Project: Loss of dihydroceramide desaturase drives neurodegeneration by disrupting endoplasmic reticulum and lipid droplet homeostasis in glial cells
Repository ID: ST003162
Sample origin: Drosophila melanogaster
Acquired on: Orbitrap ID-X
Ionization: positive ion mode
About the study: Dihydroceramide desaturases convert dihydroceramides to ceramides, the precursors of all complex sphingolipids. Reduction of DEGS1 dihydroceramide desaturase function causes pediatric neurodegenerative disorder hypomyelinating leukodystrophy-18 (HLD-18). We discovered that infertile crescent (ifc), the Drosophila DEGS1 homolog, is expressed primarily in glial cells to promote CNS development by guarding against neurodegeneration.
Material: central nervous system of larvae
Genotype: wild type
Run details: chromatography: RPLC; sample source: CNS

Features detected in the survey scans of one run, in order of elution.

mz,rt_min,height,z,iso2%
660.556,16.88,8.5e4,1,-
865.524,16.88,6.7e4,-,-
722.629,16.88,5.7e4,1,-
671.549,16.88,5.7e4,1,-
910.490,16.88,4.5e4,-,-
694.598,16.88,3.1e4,-,-
880.471,16.88,3.0e4,-,-
529.327,16.88,2.6e4,-,-
863.480,16.88,2.5e4,-,-
708.614,16.89,1.4e5,1,14
643.491,16.89,9.2e4,-,-
644.494,16.89,6.6e4,1,-
653.454,16.89,5.5e4,1,-
724.525,16.89,4.9e4,-,-
396.332,16.89,2.9e4,-,-
796.497,16.89,2.6e4,-,-
786.558,16.90,2.9e4,-,-
576.466,16.90,1.8e5,-,-
448.291,16.92,8.6e4,-,-
1429.070,16.92,7.8e4,1,37
652.484,16.92,4.1e4,-,-
1451.052,16.92,3.3e4,-,-
659.536,16.92,3.0e4,1,-
513.322,16.92,2.7e4,-,-
1114.427,16.92,2.6e4,-,-
1407.089,16.92,1.5e5,1,42
656.583,16.92,4.0e4,-,-
893.463,16.92,2.7e4,-,-
955.435,16.92,2.6e4,-,-
841.463,16.93,7.1e4,-,-
430.364,16.93,3.8e4,-,-
898.477,16.93,3.0e4,-,-
939.469,16.94,7.0e4,-,-
932.452,16.94,6.2e4,-,-
786.643,16.94,5.1e4,-,-
1496.001,16.94,4.6e4,-,-
824.556,16.94,3.9e4,-,-
1452.055,16.94,3.7e4,-,-
587.366,16.94,3.6e4,-,-
1210.251,16.94,3.3e4,-,-
866.655,16.94,2.5e4,-,-
830.489,16.95,1.1e5,-,-
770.606,16.95,1.0e5,1,-
765.602,16.95,8.7e4,-,-
718.489,16.95,8.2e4,-,-
818.639,16.95,4.2e4,-,-
722.550,16.95,1.8e5,-,-
895.505,16.95,1.3e5,-,-
804.623,16.95,7.8e4,-,-
1470.543,16.95,6.9e4,-,-
1173.805,16.95,4.5e4,-,-
758.497,16.95,4.1e4,-,-
765.511,16.95,3.7e4,-,-
1468.038,16.95,3.6e4,-,-
449.327,16.95,3.0e4,-,-
1469.541,16.96,1.1e5,2,-
1097.279,16.96,8.1e4,-,-
833.673,16.96,6.6e4,1,-
1466.033,16.96,5.4e4,2,-
1471.044,16.96,4.7e4,-,-
865.650,16.96,3.3e4,-,-
760.202,16.96,3.0e4,-,-
1217.233,16.96,2.9e4,-,-
275.277,16.96,2.7e4,-,-
581.907,16.96,2.5e4,-,-
1474.016,16.97,7.2e4,1,55
812.615,16.97,6.6e4,1,-
1480.531,16.97,4.6e4,1,-
1436.569,16.97,4.6e4,1,-
352.321,16.97,4.0e4,-,-
1121.267,16.97,3.4e4,2,-
738.513,16.97,3.3e4,-,-
608.385,16.97,3.2e4,-,-
1209.249,16.97,3.0e4,-,-
791.627,16.97,1.5e5,1,-
210.134,16.97,1.5e5,-,-
784.585,16.97,1.3e5,-,-
732.553,16.97,1.1e5,1,-
1447.057,16.97,7.9e4,2,-
1477.524,16.97,6.8e4,1,-
1118.760,16.97,6.7e4,-,-
1110.275,16.97,6.2e4,2,-
1198.758,16.97,5.6e4,-,-
1478.026,16.97,5.4e4,-,-
786.513,16.97,5.3e4,-,-
1107.267,16.97,5.2e4,2,-
1187.265,16.97,5.2e4,2,-
1206.241,16.97,4.1e4,2,-
308.295,16.97,3.9e4,-,-
808.495,16.97,3.8e4,-,-
1478.114,16.97,3.6e4,-,-
1483.042,16.97,3.6e4,-,-
580.528,16.97,3.4e4,-,-
1188.769,16.97,2.9e4,-,-
546.400,16.97,2.8e4,-,-
824.472,16.98,1.8e5,1,14
737.511,16.98,8.9e4,2,-
1096.276,16.98,8.9e4,2,-
1469.038,16.98,6.0e4,-,-
1097.780,16.98,5.5e4,-,-
1467.537,16.98,4.7e4,-,-
1119.260,16.98,4.2e4,-,-
939.559,16.98,3.8e4,-,-
814.443,16.98,3.8e4,-,-
896.508,16.98,3.7e4,-,-
772.586,16.98,3.7e4,-,-
777.613,16.98,2.9e4,-,-
282.279,16.98,2.5e4,-,-
548.467,16.99,8.1e4,-,-
1455.042,16.99,5.2e4,2,-
1449.064,16.99,5.1e4,-,-
779.480,16.99,5.1e4,-,-
565.855,16.99,3.2e4,-,-
964.584,16.99,3.1e4,-,-
817.456,16.99,3.0e4,-,-
449.294,16.99,2.9e4,-,-
723.551,16.99,2.8e4,-,-
557.348,16.99,2.6e4,-,-
579.526,16.99,1.4e5,-,-
652.986,16.99,3.9e4,-,-
787.515,16.99,3.9e4,-,-
521.440,16.99,3.1e4,-,-
619.516,16.99,3.0e4,-,-
394.353,16.99,2.6e4,-,-
917.487,17.00,1.4e5,1,-
764.508,17.00,1.1e5,-,-
1482.037,17.00,1.0e5,-,-
892.459,17.00,5.7e4,-,-
1209.748,17.00,5.7e4,-,-
1497.000,17.00,3.9e4,-,-
877.534,17.00,3.1e4,-,-
1129.249,17.00,2.8e4,-,-
520.436,17.00,5.5e4,-,-
1198.257,17.00,5.3e4,1,-
909.449,17.00,4.0e4,-,-
549.471,17.00,3.5e4,-,-
938.465,17.01,1.5e5,-,-
820.460,17.01,4.7e4,-,-
1217.734,17.01,4.5e4,-,-
521.327,17.01,3.1e4,-,-
915.466,17.01,2.7e4,-,-
778.476,17.02,1.1e5,-,-
831.492,17.02,6.1e4,-,-
842.466,17.02,4.3e4,-,-
825.497,17.02,1.3e5,1,-
531.351,17.02,5.7e4,-,-
1200.832,17.02,4.3e4,1,-
702.492,17.02,3.3e4,-,-
1173.805,17.02,2.6e4,-,-
561.462,17.02,2.5e4,-,-
983.432,17.02,2.5e4,-,-
960.447,17.03,1.2e5,1,-
792.461,17.03,6.6e4,-,-
954.431,17.03,5.5e4,1,-
562.402,17.03,3.7e4,-,-
352.233,17.03,3.0e4,-,-
659.482,17.03,2.8e4,-,-
865.528,17.03,2.5e4,-,-
290.269,17.04,4.3e4,-,-
933.456,17.04,4.0e4,-,-
863.453,17.04,3.7e4,1,-
976.413,17.04,3.0e4,-,-
860.473,17.04,2.7e4,-,-
898.477,17.04,2.7e4,-,-
547.447,17.04,2.6e4,-,-
982.430,17.04,4.7e4,-,-
473.431,17.04,2.8e4,-,-
602.514,17.05,3.2e4,-,-
603.419,17.05,3.0e4,-,-
734.629,17.05,1.0e5,1,-
670.510,17.05,3.9e4,-,-
1172.801,17.05,3.7e4,-,-
561.449,17.05,3.4e4,-,-
503.320,17.05,3.0e4,-,-
1177.757,17.05,2.7e4,-,-
1484.065,17.06,9.9e4,1,42
798.645,17.06,4.3e4,1,-
817.578,17.06,3.9e4,-,-
748.645,17.06,3.7e4,1,-
639.612,17.06,2.5e4,-,-
669.506,17.07,5.4e4,-,-
750.559,17.07,2.7e4,-,-
470.420,17.07,2.6e4,-,-
625.934,17.07,2.6e4,-,-
530.348,17.08,1.5e5,-,-
816.575,17.08,6.4e4,-,-
1070.770,17.08,5.7e4,-,-
1487.077,17.08,2.7e4,-,-
288.922,17.08,2.6e4,-,-
513.322,17.08,2.5e4,-,-
965.484,17.10,7.7e4,-,-
745.517,17.10,4.7e4,-,-
1111.797,17.10,3.4e4,-,-
668.666,17.10,3.3e4,-,-
1098.801,17.11,7.0e4,1,-
572.395,17.11,5.1e4,-,-
924.492,17.11,3.7e4,1,-
922.524,17.11,3.1e4,-,-
1140.848,17.11,2.6e4,-,-
812.528,17.11,2.7e4,-,-
